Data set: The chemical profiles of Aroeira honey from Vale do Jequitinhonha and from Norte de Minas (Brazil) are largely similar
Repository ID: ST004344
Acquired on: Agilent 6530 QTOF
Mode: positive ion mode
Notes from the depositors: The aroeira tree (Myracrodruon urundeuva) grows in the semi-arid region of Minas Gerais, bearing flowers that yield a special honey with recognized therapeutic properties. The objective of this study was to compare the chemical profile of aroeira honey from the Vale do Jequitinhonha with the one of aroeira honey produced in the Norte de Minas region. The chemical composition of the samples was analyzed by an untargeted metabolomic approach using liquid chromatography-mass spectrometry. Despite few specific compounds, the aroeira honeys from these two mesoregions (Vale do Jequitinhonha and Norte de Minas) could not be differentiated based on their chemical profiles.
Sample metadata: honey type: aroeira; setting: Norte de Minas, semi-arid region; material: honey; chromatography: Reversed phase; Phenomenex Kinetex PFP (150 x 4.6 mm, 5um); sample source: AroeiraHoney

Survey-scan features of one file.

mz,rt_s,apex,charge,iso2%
165.901,71,2.2e3,-,-
252.830,71,2.0e3,-,-
193.930,71,1.8e3,-,-
441.800,71,1.1e3,-,-
203.053,72,3.8e3,-,-
297.238,72,1.3e3,-,-
232.134,73,2.3e3,-,-
392.288,73,1.9e3,-,-
244.943,73,1.3e3,-,-
118.915,74,2.0e3,-,-
110.070,74,1.3e3,-,-
447.347,74,1.3e3,-,-
124.039,75,1.0e3,-,-
122.096,75,3.8e3,-,-
279.160,75,2.7e3,-,-
109.101,75,2.0e3,-,-
273.185,75,1.8e3,-,-
250.087,75,1.8e3,-,-
235.166,75,1.2e3,-,-
315.157,75,1.0e3,-,-
309.126,75,1.0e3,-,-
329.173,76,1.8e3,-,-
163.039,76,1.0e3,-,-
101.060,76,9.9e2,-,-
161.060,76,3.3e3,1,-
118.086,76,2.5e3,-,-
123.116,76,1.1e3,-,-
382.148,76,1.0e3,-,-
179.070,77,1.8e3,-,-
115.039,77,1.4e3,-,-
273.220,77,1.3e3,-,-
113.061,77,1.2e3,-,-
207.034,77,1.1e3,-,-
110.071,77,1.9e3,-,-
111.044,77,1.9e3,-,-
271.207,77,1.1e3,-,-
129.055,78,1.5e3,-,-
213.183,78,1.2e3,-,-
135.079,79,1.1e3,-,-
381.145,80,3.6e3,-,-
236.150,80,1.2e3,-,-
149.063,81,1.8e3,-,-
127.073,81,1.1e3,-,-
127.039,82,2.7e3,-,-
137.964,82,1.3e3,-,-
106.972,82,1.3e3,-,-
331.320,83,1.3e3,-,-
167.034,84,2.5e3,-,-
419.316,84,1.8e3,-,-
371.315,84,1.5e3,-,-
116.931,85,1.2e3,-,-
120.907,85,1.0e3,-,-
429.243,85,1.1e3,-,-
216.123,86,1.1e3,-,-
382.150,87,9.7e2,-,-
126.966,87,1.3e3,-,-
216.121,88,1.1e3,-,-
449.793,88,1.1e3,-,-
198.931,89,1.2e3,-,-
175.919,90,1.1e3,-,-
116.930,90,1.3e3,-,-
134.942,91,1.0e3,-,-
112.999,91,9.5e2,-,-
414.269,92,1.6e3,1,-
250.087,92,1.5e3,-,-
122.097,93,2.9e3,-,-
273.185,93,1.5e3,-,-
109.943,93,2.2e3,-,-
297.242,93,1.5e3,-,-
353.305,93,1.2e3,-,-
315.155,93,1.1e3,-,-
113.061,94,1.5e3,-,-
297.239,94,1.3e3,1,-
236.150,95,9.6e2,-,-
124.961,95,9.9e2,-,-
141.956,97,1.5e3,-,-
154.975,97,1.0e3,-,-
234.150,98,1.2e3,-,-
331.321,98,1.1e3,-,-
149.060,101,2.0e3,-,-
193.928,102,1.2e3,-,-
127.074,102,1.2e3,-,-
133.928,103,2.4e3,-,-
140.957,103,2.3e3,-,-
115.930,104,1.1e3,-,-
138.964,105,3.1e3,-,-
122.096,105,2.3e3,-,-
109.943,105,1.8e3,-,-
255.269,105,1.1e3,-,-
151.028,105,1.0e3,-,-
315.161,105,1.2e3,-,-
232.133,106,2.6e3,-,-
104.009,106,1.8e3,-,-
329.172,107,1.8e3,-,-
441.800,107,1.2e3,-,-
371.316,107,1.4e3,-,-
154.976,107,9.7e2,-,-
273.186,108,1.5e3,-,-
193.930,108,1.1e3,-,-
402.358,109,9.6e2,-,-
111.044,109,1.6e3,-,-
134.940,109,1.2e3,-,-
216.124,110,1.0e3,-,-
271.207,110,9.9e2,-,-
198.934,110,9.7e2,-,-
141.001,111,1.2e3,-,-
207.032,113,1.2e3,-,-
241.944,113,2.2e3,-,-
110.974,113,1.0e3,-,-
244.942,114,1.7e3,-,-
152.980,114,1.5e3,-,-
441.295,114,1.2e3,-,-
175.918,115,9.7e2,-,-
122.097,116,2.7e3,-,-
125.927,116,1.3e3,-,-
240.943,116,2.2e3,-,-
109.944,116,1.5e3,-,-
273.187,116,1.3e3,-,-
107.069,117,1.4e3,-,-
353.306,117,9.9e2,-,-
142.906,117,1.2e3,-,-
106.973,117,9.9e2,-,-
133.065,118,1.1e3,-,-
198.930,119,1.2e3,-,-
175.921,119,1.0e3,-,-
124.897,121,1.2e3,-,-
134.943,121,1.0e3,-,-
273.184,121,1.3e3,-,-
250.087,122,1.3e3,-,-
382.144,122,1.1e3,-,-
441.803,123,1.2e3,-,-
119.086,123,9.6e2,-,-
103.945,124,1.1e3,-,-
147.959,124,9.6e2,-,-
146.959,125,2.9e3,-,-
393.298,125,2.0e3,1,-
213.961,125,1.9e3,-,-
347.133,125,1.8e3,1,-
215.959,125,1.5e3,-,-
145.014,125,1.4e3,-,-
205.928,125,1.3e3,-,-
441.296,125,1.2e3,-,-
317.019,125,1.2e3,-,-
315.157,125,1.1e3,-,-
194.928,125,1.0e3,-,-
173.935,125,4.0e3,-,-
214.915,125,3.9e3,-,-
166.959,125,3.5e3,-,-
161.980,125,3.0e3,-,-
223.989,125,2.2e3,-,-
190.910,125,2.1e3,-,-
156.960,125,1.9e3,-,-
104.941,125,1.8e3,-,-
129.003,125,1.8e3,-,-
140.916,125,1.6e3,-,-
186.040,125,1.2e3,-,-
139.973,125,1.2e3,-,-
103.974,125,1.1e3,-,-
231.035,125,1.1e3,-,-
363.112,125,1.1e3,-,-
155.019,125,1.0e3,-,-
114.969,125,1.0e3,-,-
112.972,126,3.9e3,-,-
181.903,126,3.6e3,-,-
143.055,126,3.5e3,1,23
168.894,126,2.1e3,-,-
128.023,126,2.0e3,-,-
174.966,126,1.7e3,-,-
110.975,126,1.6e3,-,-
167.896,126,1.4e3,-,-
203.931,126,1.3e3,-,-
180.880,126,1.2e3,-,-
166.897,126,1.2e3,-,-
148.955,126,1.1e3,-,-
118.993,126,9.7e2,-,-
113.059,126,9.6e2,-,-
172.874,126,2.9e3,-,-
234.932,126,2.7e3,-,-
100.955,126,2.5e3,-,-
102.974,126,1.8e3,-,-
179.904,126,1.5e3,-,-
113.009,126,1.5e3,-,-
116.994,126,1.4e3,-,-
265.026,126,1.1e3,-,-
143.020,126,1.0e3,-,-
143.970,127,1.7e3,-,-
154.907,127,1.6e3,-,-
141.959,127,1.5e3,-,-
192.933,127,1.4e3,-,-
164.903,127,9.8e2,-,-
118.086,128,2.3e3,-,-
140.958,129,2.0e3,-,-
371.315,129,1.4e3,-,-
179.070,129,1.3e3,-,-
234.146,129,1.0e3,-,-
138.964,129,2.4e3,-,-
167.033,129,2.2e3,-,-
152.903,129,1.7e3,-,-
116.931,129,1.7e3,-,-
419.313,129,1.1e3,-,-
198.933,129,1.0e3,-,-
381.145,130,2.8e3,1,-
134.893,130,1.6e3,-,-
133.927,130,2.1e3,-,-
127.039,130,1.4e3,-,-
216.942,130,1.0e3,-,-
441.802,131,1.0e3,-,-
393.298,132,1.4e3,-,-
130.007,132,1.3e3,-,-
274.141,132,1.0e3,-,-
309.166,132,1.0e3,-,-
565.347,133,1.4e3,-,-
102.128,133,1.0e3,-,-
430.244,133,3.5e3,-,-
579.361,134,1.1e3,-,-
416.793,134,1.0e3,-,-
124.923,134,3.6e3,-,-
212.851,134,3.1e3,-,-
276.872,134,3.0e3,-,-
336.844,134,3.0e3,-,-
292.846,134,2.8e3,-,-
190.912,134,2.4e3,-,-
282.815,134,2.0e3,-,-
526.754,134,1.6e3,-,-
320.869,134,1.6e3,-,-
426.822,134,1.2e3,-,-
432.767,134,1.2e3,-,-
358.832,134,1.2e3,-,-
500.756,134,1.1e3,-,-
116.891,134,1.1e3,-,-
516.732,134,1.1e3,-,-
434.765,134,1.0e3,-,-
328.814,134,9.6e2,-,-
266.843,135,2.4e3,-,-
122.097,135,2.3e3,-,-
431.242,135,1.8e3,-,-
326.815,135,1.2e3,-,-
214.850,135,1.1e3,-,-
106.066,135,3.9e3,-,-
319.120,135,1.5e3,-,-
338.845,135,1.0e3,-,-
231.990,136,1.5e3,-,-
331.134,136,1.1e3,-,-
457.271,136,2.9e3,-,-
409.272,136,2.7e3,1,-
356.084,136,2.6e3,-,-
144.066,136,2.4e3,-,-
345.145,136,1.5e3,-,-
369.279,136,1.2e3,-,-
202.069,137,2.0e3,-,-
288.109,137,3.2e3,1,-
356.087,137,3.0e3,-,-
340.111,137,2.3e3,-,-
166.959,137,1.6e3,-,-
246.095,137,1.5e3,-,-
138.964,138,2.2e3,-,-
264.102,138,1.4e3,-,-
190.098,138,3.3e3,-,-
176.092,138,2.7e3,-,-
248.114,138,1.9e3,-,-
236.113,138,1.7e3,-,-
393.298,138,1.5e3,-,-
133.927,138,1.3e3,-,-
368.155,138,1.2e3,-,-
168.075,138,1.1e3,-,-
137.964,138,9.5e2,-,-
312.128,139,3.1e3,1,-
131.930,139,2.9e3,-,-
294.118,139,1.9e3,-,-
505.193,139,1.5e3,-,-
386.165,139,1.4e3,-,-
113.964,139,1.2e3,-,-
134.894,139,1.1e3,-,-
106.971,139,1.1e3,-,-
297.241,139,1.1e3,-,-
254.113,139,1.1e3,-,-
136.931,139,4.4e3,-,-
413.267,139,3.4e3,-,-
128.951,139,2.4e3,-,-
170.082,139,1.8e3,-,-
152.903,139,1.6e3,-,-
391.285,139,1.6e3,1,-
244.942,139,1.5e3,-,-
120.954,139,1.4e3,-,-
100.958,139,1.1e3,-,-
116.930,139,1.0e3,-,-
175.119,139,9.5e2,-,-
118.919,140,3.0e3,-,-
241.944,140,1.7e3,-,-
124.086,140,1.6e3,-,-
104.009,140,1.4e3,-,-
329.170,140,1.1e3,-,-
276.105,140,9.6e2,-,-
243.943,140,9.6e2,-,-
146.080,141,2.3e3,-,-
110.008,141,1.8e3,-,-
152.071,141,1.6e3,-,-
100.932,141,1.5e3,-,-
122.059,141,1.1e3,-,-
152.981,141,1.1e3,-,-
116.977,141,3.8e3,-,-
118.087,141,2.7e3,-,-
213.087,141,2.3e3,-,-
240.944,141,1.9e3,-,-
125.035,141,1.4e3,-,-
167.034,141,9.5e2,-,-
231.098,142,3.7e3,-,-
280.996,142,2.7e3,-,-
441.801,142,1.1e3,-,-
320.138,142,9.5e2,-,-
445.086,142,4.2e3,-,-
247.130,142,3.4e3,-,-
316.995,142,2.3e3,-,-
249.047,142,2.3e3,-,-
415.057,142,2.3e3,-,-
229.120,142,2.0e3,-,-
404.094,142,1.6e3,-,-
254.995,142,1.6e3,-,-
144.981,142,1.2e3,-,-
350.145,142,1.1e3,-,-
279.039,143,3.8e3,-,-
290.077,143,2.7e3,-,-
497.056,143,2.6e3,-,-
169.009,143,2.4e3,-,-
218.102,143,1.6e3,-,-
130.994,143,1.4e3,-,-
419.079,143,1.4e3,-,-
405.098,143,1.2e3,-,-
398.169,143,1.2e3,-,-
189.017,143,1.1e3,-,-
180.974,143,1.1e3,-,-
230.103,143,1.1e3,-,-
111.055,143,3.3e3,-,-
244.119,143,3.3e3,-,-
348.130,143,3.1e3,-,-
508.164,143,2.9e3,-,-
453.027,143,2.7e3,-,-
314.135,143,2.1e3,-,-
174.075,143,1.8e3,-,-
139.050,143,1.7e3,-,-
388.120,143,1.3e3,-,-
410.167,143,1.1e3,-,-
398.163,143,9.8e2,-,-
252.108,144,4.4e3,-,-
278.124,144,4.4e3,-,-
325.071,144,3.9e3,-,-
307.061,144,3.6e3,-,-
216.088,144,3.5e3,-,-
290.124,144,3.3e3,-,-
229.030,144,2.7e3,-,-
126.948,144,2.6e3,-,-
428.177,144,2.5e3,-,-
140.986,144,2.5e3,-,-
124.991,144,2.4e3,-,-
405.050,144,2.2e3,-,-
332.967,144,2.0e3,-,-
428.210,144,1.7e3,-,-
114.056,144,1.6e3,-,-
171.024,144,1.6e3,-,-
597.113,144,1.5e3,-,-
126.970,144,1.5e3,-,-
412.181,144,1.5e3,-,-
440.175,144,1.4e3,-,-
202.071,144,1.4e3,-,-
337.175,144,1.4e3,-,-
396.151,144,1.2e3,-,-
216.123,144,1.0e3,-,-
212.925,144,1.0e3,-,-
462.171,144,1.0e3,-,-
220.117,144,4.2e3,-,-
216.980,144,4.1e3,-,-
102.056,144,3.8e3,-,-
449.003,144,2.7e3,-,-
414.159,144,2.1e3,-,-
220.082,144,2.0e3,-,-
268.104,144,1.8e3,-,-
202.107,144,1.8e3,-,-
277.052,144,1.7e3,-,-
185.027,144,1.7e3,-,-
172.973,144,1.6e3,-,-
458.188,144,1.4e3,-,-
156.957,144,1.4e3,-,-
495.021,144,1.3e3,-,-
426.161,144,1.3e3,-,-
174.078,144,1.3e3,-,-
153.033,144,1.2e3,-,-
160.022,144,1.2e3,-,-
236.991,144,1.2e3,-,-
117.013,144,1.1e3,-,-
261.028,145,4.3e3,-,-
250.128,145,3.5e3,-,-
759.161,145,3.2e3,-,-
126.023,145,2.7e3,-,-
277.105,145,2.4e3,-,-
305.073,145,2.2e3,-,-
433.019,145,1.9e3,-,-
280.056,145,1.9e3,-,-
147.077,145,1.7e3,-,-
272.123,145,1.1e3,-,-
174.044,145,1.1e3,-,-
